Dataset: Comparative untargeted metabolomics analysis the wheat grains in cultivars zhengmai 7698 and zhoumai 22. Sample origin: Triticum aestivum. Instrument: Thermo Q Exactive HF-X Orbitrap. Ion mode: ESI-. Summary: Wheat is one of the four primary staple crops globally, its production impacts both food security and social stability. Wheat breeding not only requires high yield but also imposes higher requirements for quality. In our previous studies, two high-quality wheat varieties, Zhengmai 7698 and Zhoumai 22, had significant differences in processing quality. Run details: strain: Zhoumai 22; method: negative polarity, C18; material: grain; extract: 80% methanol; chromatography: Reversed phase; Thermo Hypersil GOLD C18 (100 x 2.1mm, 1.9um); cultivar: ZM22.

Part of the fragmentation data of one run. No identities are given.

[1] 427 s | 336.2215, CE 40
79.9562[25] 82.8776[1] 94.9797[18] 105.0865[2] 307.2179[1] 315.9979[3] 318.2190[3] 332.2066[1] 336.2219[100]

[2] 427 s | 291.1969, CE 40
86.9855[5] 112.9847[18] 154.9744[8] 154.9957[4] 166.9931[4] 174.9561[5] 186.9995[6] 202.9942[10] 204.9910[10] 207.0076[6] 223.0020[7] 223.0261[4] 230.9887[6] 240.9911[9] 247.2086[6] 250.9934[15] 271.0059[6] 291.2008[100]

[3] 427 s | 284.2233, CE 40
90.0383[4] 148.1401[4] 148.9577[7] 213.8666[64] 217.9938[4] 223.2060[28] 266.2160[5] 267.1967[21] 284.2234[100]

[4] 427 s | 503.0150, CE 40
101.0235[24] 212.9403[25] 214.2631[100] 224.2532[23] 300.9749[67] 301.0178[54] 443.0101[34] 463.0135[33] 482.9991[40]

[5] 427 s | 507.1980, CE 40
64.0345[8] 142.1008[7] 166.9251[9] 174.9567[13] 213.7726[9] 213.8056[26] 213.8461[43] 213.8826[8] 284.9792[9] 300.9955[23] 337.2524[8] 380.9977[8] 426.9945[10] 439.2113[100] 446.9996[11] 466.9993[24] 487.0023[15] 507.1929[52]

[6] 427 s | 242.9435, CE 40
118.9653[16] 146.9603[75] 160.9765[3] 174.9555[100] 214.9671[2] 214.9937[2]

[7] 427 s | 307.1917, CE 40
96.9598[8] 102.9557[100] 112.9845[14] 170.9456[7] 174.9569[2] 190.9935[2] 216.9928[5] 218.9890[3] 226.9939[4] 237.1151[3] 238.9323[3] 238.9952[3] 240.9915[4] 266.9909[12] 278.9879[3] 286.9973[8] 289.1857[6] 300.9786[5]

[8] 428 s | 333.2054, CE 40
87.0444[8] 96.9596[10] 112.9846[19] 139.1135[11] 193.0868[16] 215.1955[29] 215.2217[22] 216.9911[15] 245.1553[8] 264.9936[18] 265.1519[28] 266.9900[17] 292.9908[13] 300.9795[12] 304.9867[7] 312.9976[21] 315.2020[17] 333.2061[100]

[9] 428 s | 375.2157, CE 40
96.9591[9] 102.9557[82] 112.9846[22] 170.9439[11] 238.9326[17] 240.9906[5] 266.9862[5] 274.9949[5] 300.9838[11] 307.1923[7] 314.9845[17] 326.9859[5] 329.1747[8] 331.2267[9] 334.9932[13] 347.2212[6] 354.9894[18] 375.2165[100]

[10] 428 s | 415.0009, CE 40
54.9846[7] 172.9467[7] 230.7714[8] 239.1570[8] 240.9926[9] 278.9899[18] 284.9967[10] 289.2592[8] 300.9916[38] 326.9911[26] 328.9891[20] 335.0049[8] 354.9861[16] 371.2273[10] 374.9977[17] 394.9879[42] 398.3334[8] 414.9965[100]

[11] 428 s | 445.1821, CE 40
104.9528[86] 110.9758[44] 112.9842[100] 137.0970[17] 152.1515[18] 178.9943[17] 214.2557[29] 240.9342[47] 288.9928[27] 290.9899[21] 291.1997[24] 300.9914[54] 308.9158[18] 364.9908[54] 377.1994[62] 384.9911[28] 404.9870[23] 425.0006[49]

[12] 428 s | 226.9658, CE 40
64.9976[2] 70.9982[5] 86.9936[7] 92.9951[3] 102.9875[12] 114.9876[19] 130.9826[85] 140.9970[9] 142.9935[8] 158.9778[100] 163.0003[8] 178.9918[15] 181.0736[7] 187.0004[5] 206.9896[12] 207.0068[4] 210.9748[5]

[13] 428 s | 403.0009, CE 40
159.2051[10] 214.7817[100] 214.8069[17] 216.9914[11] 247.0013[9] 265.7121[9] 266.9892[17] 286.9976[9] 300.9719[17] 301.0110[17] 314.9916[27] 316.9873[22] 322.9977[15] 335.2267[15] 342.9871[27] 362.9956[36] 382.9922[29] 402.9954[96]

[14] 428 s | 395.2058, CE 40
102.9476[59] 139.1133[13] 146.9377[90] 174.9564[9] 190.9278[100] 227.0629[22] 249.1136[9] 255.0551[55] 258.9204[20] 295.0896[17] 300.9913[57] 314.9931[25] 326.9914[14] 327.2213[12] 328.9863[15] 334.9956[11] 354.9921[25] 374.9986[41]

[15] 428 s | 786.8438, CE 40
293.0288[25] 300.9839[100] 378.1883[25] 524.7772[30] 612.1568[28]

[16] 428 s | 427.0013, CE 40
86.9856[14] 112.9847[64] 154.9742[17] 222.9618[43] 226.9954[10] 290.9524[23] 290.9881[20] 300.9899[22] 302.9958[10] 326.9897[10] 328.1214[10] 338.9916[14] 340.9852[18] 346.9939[21] 366.9976[13] 386.9962[19] 407.0007[34] 426.9977[100]

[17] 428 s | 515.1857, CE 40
112.9846[12] 118.9665[3] 146.9603[46] 174.9554[100] 242.9433[44] 300.9677[2] 301.0072[2] 310.9314[18] 311.2259[2] 333.2063[2] 378.9256[2] 379.2109[6]

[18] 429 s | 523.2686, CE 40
78.9581[12] 112.9844[36] 136.9973[6] 152.9968[25] 169.1823[8] 195.1408[15] 214.0358[82] 214.0612[21] 248.9614[10] 250.9664[12] 277.2215[9] 295.2292[48] 300.9885[33] 483.0058[14] 503.0035[10] 523.2663[100]

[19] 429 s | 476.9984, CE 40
67.9707[10] 78.9583[21] 79.1073[11] 182.1167[14] 215.0425[48] 215.0686[100] 238.1977[16] 300.9918[53] 376.9922[21] 390.9880[12] 396.9975[14] 416.9917[17] 436.9971[12] 456.9977[16]

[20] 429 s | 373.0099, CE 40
146.9603[73] 174.9554[100] 208.9781[17] 216.9913[14] 225.0091[19] 228.9917[18] 248.9982[15] 264.9910[13] 266.9905[40] 292.9874[22] 300.9938[31] 304.9129[87] 304.9880[16] 312.9956[31] 327.1572[19] 332.9888[39] 352.9935[66] 357.0148[56]

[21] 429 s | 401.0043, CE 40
77.9177[8] 92.0995[7] 112.9775[10] 112.9861[31] 159.1255[9] 213.9554[23] 213.9812[100] 226.9937[8] 264.9919[8] 290.9914[10] 301.0132[11] 320.9996[17] 333.2120[21] 340.9915[37] 352.9895[12] 361.0006[24] 380.9919[21]

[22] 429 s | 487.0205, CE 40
50.9484[6] 57.0338[7] 102.9701[6] 200.1627[6] 202.1768[6] 207.0102[6] 214.0297[100] 300.9904[29] 322.9964[11] 358.9977[7] 386.9923[7] 406.9965[8] 426.9986[11] 443.3181[8] 446.9992[16] 467.0066[11]

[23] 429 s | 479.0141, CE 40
99.8942[8] 141.1337[7] 209.0036[8] 214.0503[100] 214.0767[35] 300.9792[28] 343.2830[8] 352.9890[12] 398.9919[10] 418.9951[10] 438.9922[14] 459.0023[16]

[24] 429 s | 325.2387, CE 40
159.1798[4] 183.0131[10] 190.9956[4] 213.0990[4] 214.7601[43] 214.7857[12] 216.9914[5] 257.2129[6] 264.9933[20] 276.9905[8] 284.9959[13] 293.2173[18] 300.9811[14] 304.9891[25] 307.2322[10] 325.2430[100]

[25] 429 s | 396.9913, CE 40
90.9330[16] 96.9591[11] 146.9229[14] 182.0503[14] 192.9304[17] 214.0999[34] 214.1259[100] 240.9909[10] 288.9926[11] 290.9901[32] 301.0004[32] 328.9882[16] 329.2380[17] 330.9828[19] 336.2249[23] 336.9922[18] 356.9874[44] 376.9937[57]

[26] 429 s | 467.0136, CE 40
68.9946[10] 101.8515[9] 214.1022[43] 214.1284[100] 260.2585[10] 290.9892[13] 301.0105[20] 358.9971[11] 406.9928[14] 415.7661[9] 426.9948[25] 447.0021[32]

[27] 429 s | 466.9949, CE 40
59.9927[8] 112.0274[7] 214.0944[100] 214.1203[25] 290.9881[12] 298.9957[9] 300.9812[31] 303.1316[9] 339.1016[8] 340.9854[13] 383.1267[7] 406.9953[16] 426.9969[26] 447.0063[28]

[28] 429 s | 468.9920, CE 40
67.0338[13] 77.0316[15] 112.9844[86] 152.9958[22] 160.0490[16] 188.0955[14] 213.9545[15] 214.0566[23] 214.0928[95] 214.1302[29] 214.2303[15] 276.9001[16] 301.0084[16] 408.9918[23] 416.0938[16] 428.9881[51] 449.0042[46] 468.9978[100]

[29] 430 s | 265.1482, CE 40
78.9584[2] 96.9590[73] 112.9843[7] 128.9956[3] 176.9972[2] 178.9920[10] 197.0025[2] 216.9890[21] 224.9991[5] 236.9966[2] 244.9826[19] 265.1484[100]

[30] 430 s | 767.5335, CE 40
61.9768[33] 75.9519[30] 182.9529[30] 255.2355[68] 277.2197[46] 279.2346[72] 300.9863[100]

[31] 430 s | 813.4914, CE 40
61.5705[6] 62.4251[8] 100.3387[6] 130.7898[6] 214.2959[100] 232.4820[7] 300.9913[25] 604.6955[8]

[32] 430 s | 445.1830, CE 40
104.9526[40] 110.9757[31] 112.9844[40] 150.8415[9] 174.9562[11] 213.8209[39] 213.8469[100] 240.9324[21] 290.9885[10] 300.9674[14] 301.0089[26] 338.9891[15] 364.9865[16] 377.1986[22] 384.9942[17] 404.9948[29] 425.0002[35]

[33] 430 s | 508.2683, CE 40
52.0810[12] 78.9587[40] 174.9558[18] 195.1416[16] 196.0397[18] 212.0276[12] 287.3269[15] 293.2125[100] 300.9940[88] 304.9203[13] 490.2599[21]

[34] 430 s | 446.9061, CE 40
78.9586[5] 110.9760[3] 112.9846[19] 118.9669[4] 146.9603[49] 152.9948[13] 160.9777[2] 174.9319[3] 174.9555[100] 225.0101[3] 242.9435[52] 300.9763[5] 310.9318[6] 311.2233[7] 340.9860[2] 379.2101[11] 406.9976[4] 426.9997[3]

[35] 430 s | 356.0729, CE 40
175.1126[8] 215.1307[16] 220.1006[4] 288.0500[2] 288.0858[100] 300.9770[3] 356.0719[12]

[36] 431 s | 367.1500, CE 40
180.9878[7] 231.1785[7] 240.9917[4] 278.9881[3] 280.9857[3] 299.1629[100] 299.2225[3] 300.9959[5] 306.9855[5] 321.3199[5] 326.9926[9] 346.9971[7] 367.1517[27]

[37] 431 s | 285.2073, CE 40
78.9580[23] 116.9954[4] 120.9612[14] 136.0341[4] 148.9567[32] 178.9942[10] 194.9890[4] 197.0028[5] 205.1852[3] 214.9941[3] 216.9456[8] 216.9894[23] 239.2025[4] 244.9824[23] 251.7816[4] 264.9940[27] 267.2003[5] 285.2071[100]

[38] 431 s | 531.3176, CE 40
102.9486[11] 146.9388[19] 190.9300[11] 214.2120[41] 214.2378[100] 214.7808[10] 253.0957[15] 255.0577[26] 277.2198[13] 290.9901[11] 295.0902[28] 295.2276[91] 300.9950[43] 395.1736[42] 463.1668[15] 470.9945[13] 490.9897[11] 511.0079[17]

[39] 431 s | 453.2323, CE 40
96.9589[8] 112.9845[100] 180.9725[20] 214.2119[3] 248.9606[37] 316.9479[4] 453.2326[10]

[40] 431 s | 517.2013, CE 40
99.0802[4] 112.9845[100] 129.0910[30] 174.9576[5] 176.9592[5] 180.9741[13] 183.1382[18] 223.1347[5] 295.2300[6] 300.9937[11] 313.2388[56] 317.2146[4] 335.2209[56] 372.9931[5] 381.2257[53] 403.2117[4] 477.0086[6] 497.0174[8]

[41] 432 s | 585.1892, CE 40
70.8878[3] 112.9846[100] 129.0924[11] 174.9573[6] 180.9725[17] 183.1395[7] 183.2078[3] 248.9643[10] 268.1099[3] 300.9821[6] 301.0167[4] 313.2388[21] 335.2200[16] 381.2265[28] 403.2117[4] 471.1961[6]

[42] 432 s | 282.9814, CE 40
111.0052[7] 116.9964[8] 166.9935[16] 176.9974[9] 194.9894[10] 214.7682[100] 214.9958[18] 216.9894[52] 219.7471[8] 223.0036[10] 232.9838[9] 235.0012[15] 242.9896[21] 254.9854[72] 262.9986[30] 268.0414[11]

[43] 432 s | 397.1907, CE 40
118.9651[7] 160.9758[14] 192.9294[3] 215.0704[11] 215.0967[3] 269.0739[3] 283.0871[9] 285.1017[14] 290.9861[5] 300.9725[3] 326.1087[3] 328.9875[2] 356.9888[8] 369.1992[3] 376.9929[8] 379.1859[4] 383.1819[4] 397.1904[100]

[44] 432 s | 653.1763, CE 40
71.0460[29] 112.9856[68] 234.2437[34] 295.9114[31] 300.9769[100] 398.0697[35]

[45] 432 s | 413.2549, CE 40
112.9858[24] 216.9917[27] 228.9911[29] 240.9930[23] 266.9884[34] 276.9916[32] 299.1663[57] 300.9981[71] 306.9865[37] 312.9935[52] 326.9932[26] 332.9975[31] 352.9933[93] 367.1578[60] 372.9938[78] 392.9944[100]

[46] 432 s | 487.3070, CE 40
57.0336[8] 99.8647[10] 107.1321[7] 213.9127[9] 213.9475[43] 213.9881[35] 214.0237[10] 221.7451[15] 273.1539[9] 283.2676[9] 301.0004[17] 302.9895[8] 406.9973[11] 426.9887[14] 443.3185[59] 446.9935[13] 467.0080[19] 487.3051[100]

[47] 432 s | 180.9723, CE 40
59.0126[3] 68.9945[2] 71.0127[3] 89.0232[4] 101.0232[4] 112.9845[100] 166.0265[2]

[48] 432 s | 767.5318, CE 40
255.2364[94] 277.2206[42] 279.2373[100] 300.9878[61]

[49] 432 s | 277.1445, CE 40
59.0127[26] 140.9965[6] 190.9944[2] 192.9910[6] 205.1594[100] 209.0059[4] 214.1097[2] 214.1308[30] 216.9931[5] 228.9925[6] 233.1545[42] 233.1953[4] 236.9977[3] 256.9881[9] 277.1484[54]

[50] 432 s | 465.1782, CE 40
78.9585[4] 96.9597[5] 118.9662[6] 141.0145[4] 152.9971[10] 160.9772[9] 212.0018[3] 283.0889[5] 285.1068[14] 300.9866[26] 329.0952[4] 348.1062[4] 378.9865[4] 397.1910[100] 398.3933[4] 404.9974[6] 425.0011[10] 444.9887[10]

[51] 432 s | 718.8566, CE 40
81.9512[23] 89.0352[26] 151.0829[26] 201.0666[23] 216.7620[100] 290.1232[32] 300.9810[53]

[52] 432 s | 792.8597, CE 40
158.8779[40] 300.9555[59] 301.0067[100] 373.2224[50] 710.1127[50]

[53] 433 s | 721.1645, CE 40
74.0820[28] 94.8557[28] 106.1184[34] 114.9625[34] 300.9678[69] 301.0094[100] 361.2241[37] 525.6301[34] 710.4158[43]

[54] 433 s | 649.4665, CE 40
54.0073[6] 129.0920[16] 183.1399[8] 214.9629[100] 220.2319[8] 259.0875[9] 300.9896[28] 313.2386[38] 335.2258[25]

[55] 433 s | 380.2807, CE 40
139.1134[7] 146.9605[23] 147.9655[12] 171.1045[15] 172.1075[16] 174.9555[39] 175.9584[33] 194.0902[6] 233.1196[7] 242.9463[7] 243.9496[10] 294.2183[8] 300.9924[25] 311.2276[7] 312.2266[100] 319.2695[13] 334.2081[27] 335.2630[10]

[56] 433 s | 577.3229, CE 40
104.9533[18] 146.9603[67] 174.9554[95] 236.9531[15] 253.0954[23] 295.2271[93] 300.9681[41] 301.0120[55] 304.9125[100] 481.7980[13]

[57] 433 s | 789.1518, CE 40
204.1412[12] 213.8427[93] 213.8693[100] 228.9303[11] 300.9946[56] 399.8267[12] 497.9586[13] 629.6616[12]

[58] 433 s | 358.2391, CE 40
134.1729[18] 145.9203[23] 190.8514[20] 201.0670[22] 208.1004[48] 220.1002[43] 245.1934[46] 267.1721[20] 290.0936[36] 301.0082[60] 358.2386[100]

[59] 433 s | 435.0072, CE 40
135.8927[18] 152.9969[36] 233.9168[16] 271.1403[18] 286.9970[19] 299.1294[25] 299.1651[25] 301.0048[45] 304.9215[19] 326.9900[23] 328.9894[33] 367.1155[22] 374.9965[35] 394.9914[55] 400.7081[20] 414.9969[61] 435.0022[100]

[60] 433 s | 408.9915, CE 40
152.9962[69] 187.1394[34] 197.1032[28] 235.7610[29] 300.9771[62] 301.0137[56] 302.9908[47] 338.9903[38] 340.9862[60] 368.9810[50] 388.9932[100]

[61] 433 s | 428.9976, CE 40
63.0256[10] 89.0241[26] 98.0557[9] 112.9854[17] 157.0127[21] 157.1237[12] 251.7970[10] 300.9856[80] 302.9901[9] 316.3434[10] 318.9859[10] 340.9879[24] 368.9864[29] 388.9945[36] 408.9992[39] 428.9947[100]

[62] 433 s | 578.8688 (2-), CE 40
102.9557[83] 112.9859[40] 170.9458[17] 214.4905[100] 214.5159[27] 238.9309[51] 293.2175[37] 295.2317[19] 296.2352[18] 300.9977[34] 306.9201[54] 316.9529[12] 397.1974[19] 518.2877[53] 519.0066[18] 532.3237[12] 539.0167[17] 559.0125[29]

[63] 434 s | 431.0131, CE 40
108.9136[15] 118.9922[14] 130.9841[61] 158.9780[100] 226.9692[58] 278.9916[18] 300.9971[86] 330.9927[17] 370.9979[19] 390.9988[48] 410.9973[43]

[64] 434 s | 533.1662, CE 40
137.8239[8] 160.9776[10] 250.8988[8] 285.1056[14] 287.3300[8] 300.9916[25] 340.9919[11] 397.1910[100] 432.9978[10] 493.0058[10]

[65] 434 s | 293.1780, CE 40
79.9568[6] 89.0233[31] 96.9590[36] 113.0972[5] 157.0113[22] 178.9935[5] 185.1194[4] 221.1573[4] 233.0067[4] 244.9861[6] 249.1905[6] 249.2256[3] 252.9933[14] 272.9965[14] 275.1691[9] 275.2057[10] 293.1809[100]

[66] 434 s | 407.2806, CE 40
58.0822[1] 112.9878[1] 177.0937[3] 214.2458[6] 214.2719[11] 289.2197[1] 290.9905[2] 300.9881[4] 318.9854[1] 326.9892[3] 343.2711[4] 346.9951[3] 363.2963[2] 366.9955[3] 386.9970[3] 407.2809[100]

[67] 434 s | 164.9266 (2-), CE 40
62.5330[3] 62.5365[3] 78.9583[3] 94.9934[3] 96.9685[14] 108.9374[5] 116.9950[10] 121.0297[6] 136.9315[100] 136.9755[7] 137.0250[3] 144.9896[9] 149.0087[33] 150.9488[3] 159.2311[2] 164.9264[19] 300.9671[5] 301.0086[9]

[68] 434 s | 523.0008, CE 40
68.9223[6] 78.9580[7] 112.9857[28] 152.9967[11] 192.9478[7] 213.9798[100] 214.0060[16] 248.9623[7] 250.9678[11] 295.2298[15] 300.9951[27] 460.9629[6] 483.0016[13] 503.0036[6] 523.0079[26]

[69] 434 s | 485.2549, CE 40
92.0765[10] 132.0215[11] 134.0377[27] 160.0167[48] 161.0250[10] 175.0392[91] 193.0525[17] 214.0430[55] 214.0692[100] 288.9935[12] 301.0029[36] 338.9878[10] 404.9818[14] 435.8843[12] 444.9963[14] 465.0025[29]

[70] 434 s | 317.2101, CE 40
112.9845[100] 180.9724[11] 248.9603[3] 317.2103[3]

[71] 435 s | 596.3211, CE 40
78.9585[56] 101.0856[13] 111.9563[15] 113.0992[14] 152.9958[20] 223.1355[18] 224.0720[21] 257.8499[18] 293.2126[100] 299.1634[15] 300.9979[35] 518.2993[43] 536.3052[30]

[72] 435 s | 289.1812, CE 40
66.0885[5] 112.9853[13] 130.9829[25] 140.9954[6] 146.9605[23] 158.9783[24] 174.9553[53] 200.9992[6] 202.9941[9] 221.0052[7] 221.1211[9] 228.9904[12] 238.9961[7] 240.9925[22] 248.9984[11] 268.9893[22] 289.1806[100]

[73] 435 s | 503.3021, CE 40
215.2067[29] 215.2320[100] 300.9925[46] 326.9858[17] 381.2542[12] 399.2582[23] 423.0085[14] 463.0063[12] 482.9989[15] 503.3037[78]

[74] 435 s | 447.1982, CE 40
78.9577[6] 110.9756[2] 112.9845[5] 118.9663[4] 146.9602[45] 152.9949[15] 174.9305[3] 174.9553[100] 225.0090[2] 242.9433[49] 300.9726[2] 310.9314[6] 311.2281[2] 379.2135[3] 406.9864[2] 426.9861[2]
